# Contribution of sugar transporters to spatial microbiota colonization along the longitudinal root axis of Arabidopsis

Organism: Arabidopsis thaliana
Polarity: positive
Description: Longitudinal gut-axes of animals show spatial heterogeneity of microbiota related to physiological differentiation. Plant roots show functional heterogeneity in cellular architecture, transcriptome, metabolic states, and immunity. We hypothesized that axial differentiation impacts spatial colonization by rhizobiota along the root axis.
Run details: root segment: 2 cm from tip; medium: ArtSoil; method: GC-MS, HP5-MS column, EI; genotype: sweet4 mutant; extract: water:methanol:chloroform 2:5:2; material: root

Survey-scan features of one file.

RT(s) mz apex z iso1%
795 98.0 1.8e3 - -
795 100.0 1.1e4 - -
795 304.1 9.8e3 - -
795 132.0 7.1e3 - -
795 202.1 7.1e3 - -
795 140.0 3.3e3 - -
795 232.0 1.4e3 - -
795 261.0 1.4e3 - -
795 424.2 1.4e3 - -
795 239.0 1.3e3 - -
795 211.1 1.2e4 - -
795 139.1 1.1e4 - -
795 72.1 1.0e4 - -
795 345.2 9.9e3 - -
795 329.1 9.5e3 - -
795 116.0 9.1e3 - -
795 113.0 9.0e3 - -
795 221.1 8.9e3 1 25
795 230.1 8.0e3 - -
795 115.0 7.5e3 - -
795 200.0 7.4e3 - -
795 244.1 7.0e3 - -
795 419.2 6.5e3 1 42
795 306.1 6.3e3 - -
795 305.1 6.2e3 - -
795 158.0 6.1e3 - -
795 172.0 5.8e3 - -
795 346.1 5.6e3 - -
795 114.0 5.6e3 - -
795 214.1 5.3e3 - -
795 112.1 4.9e3 - -
795 150.0 4.6e3 - -
795 434.3 4.3e3 1 46
795 330.1 4.0e3 - -
795 145.0 3.8e3 - -
795 255.1 3.7e3 - -
795 135.0 3.7e3 - -
795 231.1 3.6e3 - -
795 215.1 3.5e3 - -
795 160.0 3.5e3 - -
795 260.1 3.5e3 - -
795 201.0 3.4e3 - -
795 288.1 3.3e3 - -
795 212.0 3.3e3 - -
795 159.0 3.2e3 - -
795 246.1 3.0e3 - -
795 347.1 3.0e3 1 34
795 302.1 3.0e3 - -
795 292.1 2.6e3 - -
795 173.0 2.6e3 - -
795 170.0 2.6e3 - -
795 86.0 2.3e3 - -
795 81.0 2.3e3 - -
795 257.0 2.2e3 - -
795 213.0 2.2e3 - -
795 151.0 2.2e3 - -
795 293.1 1.9e3 1 29
795 303.1 1.6e3 - -
795 176.0 1.5e3 - -
795 272.1 1.4e3 - -
795 301.1 8.3e3 - -
795 245.1 7.5e3 - -
795 291.1 7.1e3 - -
795 89.0 6.8e3 - -
795 422.2 5.6e3 - -
795 154.1 5.5e3 - -
795 102.0 5.1e3 - -
795 143.0 5.0e3 - -
795 187.0 4.5e3 - -
795 161.0 4.0e3 - -
795 163.0 3.4e3 1 20
795 142.0 3.4e3 - -
795 84.0 3.4e3 - -
795 144.0 2.7e3 - -
795 423.2 2.6e3 - -
795 85.0 2.6e3 - -
795 271.1 2.4e3 - -
795 153.0 2.4e3 - -
795 83.0 2.3e3 - -
795 99.0 2.2e3 - -
795 256.0 1.9e3 - -
795 226.1 1.8e3 - -
795 141.0 1.8e3 - -
795 247.0 1.6e3 - -
795 242.1 1.6e3 - -
795 248.0 1.5e3 - -
796 101.0 1.2e4 - -
796 175.0 4.9e3 - -
796 177.0 3.0e3 - -
796 395.2 2.9e3 1 40
796 88.0 2.4e3 - -
796 90.0 1.4e3 - -
796 110.9 1.3e3 - -
796 146.1 1.2e4 - -
796 171.0 9.9e3 - -
796 185.0 1.8e3 - -
796 92.9 2.0e3 - -
797 174.1 9.3e3 - -
797 349.1 1.4e3 - -
798 257.1 2.7e3 - -
801 392.1 2.0e3 1 38
801 302.1 1.5e3 - -
802 271.2 1.8e3 1 29
803 295.0 1.8e3 1 30
803 305.1 1.5e3 - -
805 333.1 2.1e3 - -
805 394.1 4.6e3 1 30
805 189.0 2.8e3 - -
805 319.1 2.3e3 1 31
805 217.1 1.1e4 1 23
805 88.0 1.8e3 - -
805 232.0 1.7e3 - -
805 334.1 1.4e3 - -
805 118.0 3.9e3 - -
805 145.0 1.4e3 - -
806 116.1 1.1e4 - -
806 161.1 4.4e3 - -
806 292.1 1.9e3 - -
806 243.1 2.6e3 - -
806 347.1 2.5e3 1 36
806 304.0 1.4e3 - -
809 97.0 3.2e3 - -
809 159.0 3.5e3 - -
809 231.1 8.7e3 - -
809 173.1 4.6e3 - -
810 186.1 1.0e4 - -
810 341.1 3.6e3 1 38
810 198.0 1.3e3 - -
810 187.0 3.5e3 - -
811 293.1 1.1e4 - -
811 191.0 9.1e3 1 20
811 335.1 6.5e3 1 28
811 143.0 5.7e3 - -
811 294.1 4.7e3 1 30
811 277.1 4.0e3 - -
811 430.2 1.6e3 1 43
811 265.1 1.4e3 - -
811 221.1 8.9e3 1 23
811 305.1 7.5e3 - -
811 393.2 6.4e3 - -
811 306.1 4.5e3 - -
811 511.3 4.1e3 1 49
811 322.1 4.0e3 1 34
811 421.2 2.9e3 1 41
811 379.1 2.3e3 1 37
811 278.1 1.9e3 - -
811 266.0 1.6e3 - -
811 192.9 2.1e3 - -
811 208.9 1.5e3 - -
812 101.0 1.2e4 - -
812 315.1 1.1e4 1 28
812 445.2 7.3e3 1 42
812 211.0 7.1e3 - -
812 328.1 3.7e3 - -
812 314.1 2.6e3 - -
812 225.0 2.2e3 - -
812 389.1 2.1e3 1 31
812 285.0 2.1e3 1 27
812 370.1 7.4e3 1 30
812 387.2 4.7e3 1 35
812 256.0 4.4e3 - -
812 373.1 3.1e3 1 32
812 241.0 2.8e3 - -
812 283.0 1.5e3 1 22
812 298.0 1.3e3 - -
813 87.0 3.7e3 - -
813 276.1 3.0e3 - -
813 151.0 2.1e3 - -
813 161.0 2.0e3 - -
813 68.0 1.7e3 - -
813 154.1 9.5e3 - -
813 89.0 4.8e3 - -
813 392.2 4.3e3 - -
813 153.0 3.5e3 - -
813 239.1 2.2e3 - -
813 82.0 2.2e3 - -
813 226.1 1.5e3 - -
813 344.2 1.1e4 - -
813 84.0 1.0e4 - -
813 302.1 9.9e3 - -
813 140.0 9.9e3 - -
813 113.0 9.3e3 - -
813 258.1 9.1e3 - -
813 173.1 8.5e3 - -
813 112.1 8.0e3 - -
813 172.0 7.8e3 - -
813 144.0 7.1e3 - -
813 61.0 6.9e3 - -
813 102.0 5.9e3 - -
813 86.0 5.3e3 - -
813 174.0 4.6e3 - -
813 70.0 4.4e3 - -
813 345.2 4.4e3 - -
813 167.0 4.3e3 - -
813 85.0 4.3e3 - -
813 183.1 4.2e3 - -
813 303.1 3.9e3 - -
813 118.0 3.8e3 - -
813 200.0 3.8e3 - -
813 135.0 3.8e3 - -
813 141.1 3.7e3 - -
813 71.0 3.6e3 - -
813 213.0 3.6e3 - -
813 99.0 3.4e3 - -
813 214.0 3.3e3 - -
813 329.1 3.1e3 - -
813 90.0 3.0e3 - -
813 212.0 2.8e3 - -
813 160.0 2.6e3 - -
813 304.1 2.3e3 - -
813 185.0 2.1e3 - -
813 168.0 1.8e3 - -
813 330.1 1.7e3 - -
813 176.0 1.4e3 - -
814 272.1 1.1e4 - -
814 83.0 1.1e4 - -
814 231.1 9.3e3 - -
814 291.1 7.5e3 - -
814 220.1 5.6e3 - -
814 202.1 4.6e3 - -
814 150.0 4.5e3 - -
814 98.0 4.2e3 - -
814 119.0 3.7e3 - -
814 346.1 2.7e3 - -
814 162.1 2.7e3 - -
814 215.0 2.5e3 - -
814 175.0 2.2e3 - -
814 240.0 2.1e3 - -
814 242.1 1.7e3 - -
814 260.0 1.7e3 - -
814 170.0 1.6e3 - -
814 201.0 1.4e3 - -
814 182.0 1.4e3 - -
814 121.0 1.4e3 - -
814 177.0 1.6e3 - -
814 125.0 1.6e3 - -
814 166.0 1.3e3 - -
814 255.0 2.4e3 - -
814 81.0 2.0e3 - -
814 271.0 1.6e3 - -
814 111.0 1.5e3 - -
814 95.0 1.4e3 - -
814 169.0 5.1e3 - -
814 163.0 3.1e3 - -
814 317.1 2.6e3 - -
814 318.1 2.2e3 - -
815 332.0 1.5e3 - -
815 253.0 6.1e3 1 29
815 331.1 3.3e3 - -
815 66.9 2.3e3 - -
817 278.1 1.5e3 - -
817 205.1 5.8e3 - -
817 333.1 5.4e3 - -
817 277.1 3.8e3 - -
817 421.1 1.5e3 1 35
817 307.1 6.0e3 1 30
817 334.1 2.2e3 - -
821 317.2 6.1e3 1 27
821 221.0 4.8e3 - -
821 251.0 2.8e3 - -
821 152.0 2.7e3 - -
821 201.1 4.6e3 1 22
821 220.1 3.0e3 - -
821 140.0 2.3e3 - -
821 111.0 1.6e3 - -
821 222.0 1.3e3 - -
821 247.1 5.1e3 1 27
822 257.1 5.3e3 1 25
822 188.1 5.0e3 - -
822 172.0 2.1e3 - -
822 174.1 2.2e3 - -
822 114.0 1.4e3 - -
822 299.1 5.1e3 1 28
824 276.1 4.6e3 - -
824 291.1 1.4e3 - -
825 221.0 3.3e3 - -
825 205.1 9.0e3 1 25
825 305.1 8.5e3 1 32
825 307.1 8.0e3 1 33
825 189.0 7.4e3 1 22
825 333.1 6.9e3 1 35
825 204.1 6.4e3 - -
825 277.1 5.9e3 - -
825 331.1 3.0e3 - -
825 278.1 2.2e3 - -
825 319.1 1.9e3 - -
825 421.1 2.1e3 1 38
829 119.0 3.3e3 - -
829 93.1 5.5e3 - -
829 92.0 1.9e3 - -
829 91.0 7.8e3 - -
829 94.0 4.3e3 - -
829 65.0 4.2e3 - -
830 157.0 1.5e3 - -
830 228.0 1.5e3 - -
830 186.0 2.5e3 - -
830 172.1 5.4e3 - -
830 115.0 4.9e3 - -
830 218.1 3.2e3 - -
830 219.1 2.3e3 - -
830 451.2 2.0e3 1 37
830 216.0 1.8e3 - -
831 258.1 8.0e3 1 28
831 129.0 5.0e3 - -
831 82.0 2.8e3 - -
831 154.0 2.5e3 - -
831 346.1 2.4e3 1 36
831 68.0 2.1e3 - -
831 173.0 1.4e3 - -
831 200.0 1.4e3 - -
831 392.2 4.8e3 1 33
831 302.1 3.6e3 - -
831 156.0 3.1e3 - -
831 303.0 1.3e3 - -
831 256.1 1.3e3 - -
831 276.0 1.9e3 - -
832 372.1 1.3e3 - -
832 255.0 1.8e3 - -
833 282.0 1.4e3 - -
833 222.0 1.8e3 - -
833 221.0 6.7e3 - -
833 266.9 1.4e3 - -
833 429.1 1.1e4 1 40
833 355.1 6.1e3 1 39
833 341.0 5.1e3 1 32
833 281.0 3.6e3 - -
833 400.9 2.3e3 1 35
833 223.0 1.3e3 - -
833 431.1 3.6e3 1 35
835 118.0 3.7e3 - -
835 224.1 1.4e3 - -
835 210.9 1.3e3 - -
835 299.1 3.7e3 1 33
835 387.1 1.6e3 1 36
835 357.1 2.7e3 - -
835 227.0 2.4e3 1 27
835 459.1 1.4e3 1 37
836 315.1 1.8e3 - -
836 146.1 4.7e3 - -
836 140.0 2.0e3 - -
836 392.1 1.3e3 - -
837 193.0 3.1e3 - -
837 370.1 1.4e3 1 40
838 142.1 3.9e3 - -
838 174.0 2.6e3 - -
838 217.1 8.9e3 - -
838 203.0 1.3e3 - -
839 256.1 1.5e3 - -
840 157.0 3.3e3 - -
840 117.1 9.5e3 - -
840 292.1 4.4e3 - -
840 141.0 1.8e3 - -
840 293.0 1.6e3 - -
840 333.1 7.2e3 1 29
840 319.1 3.1e3 1 34
840 111.0 1.7e3 - -
840 201.0 1.6e3 - -
840 133.0 1.1e4 - -
840 257.0 9.8e3 1 27
840 129.0 9.7e3 - -
840 67.0 5.3e3 - -
840 285.0 3.8e3 - -
840 229.1 3.3e3 - -
840 218.0 2.8e3 - -
840 219.0 2.6e3 - -
840 99.0 2.2e3 - -
840 190.0 2.0e3 - -
841 465.2 1.1e4 1 41
841 183.0 9.8e3 - -
841 305.1 9.7e3 1 29
841 221.0 7.3e3 1 25
841 231.1 5.8e3 1 24
841 143.0 4.3e3 - -
841 185.0 3.3e3 - -
841 303.1 3.1e3 1 34
841 301.0 2.7e3 1 34
841 215.0 2.6e3 - -
841 171.0 2.1e3 - -
841 163.0 2.0e3 - -
841 151.0 1.6e3 - -
841 331.1 1.5e3 - -
841 169.0 1.4e3 - -
841 245.0 1.9e3 - -
844 243.1 1.9e3 - -
844 242.2 6.2e3 - -
845 146.1 5.8e3 - -
845 160.1 9.3e3 1 17
845 132.0 8.8e3 - -
845 129.0 7.2e3 - -
845 116.0 2.9e3 - -
845 95.0 1.4e3 - -
845 145.0 4.6e3 - -
845 346.2 3.0e3 - -
845 201.1 2.3e3 - -
845 262.1 2.0e3 - -
845 144.0 1.8e3 - -
845 257.1 1.7e3 - -
845 256.1 1.7e3 - -
845 347.2 1.3e3 - -
845 217.1 9.9e3 - -
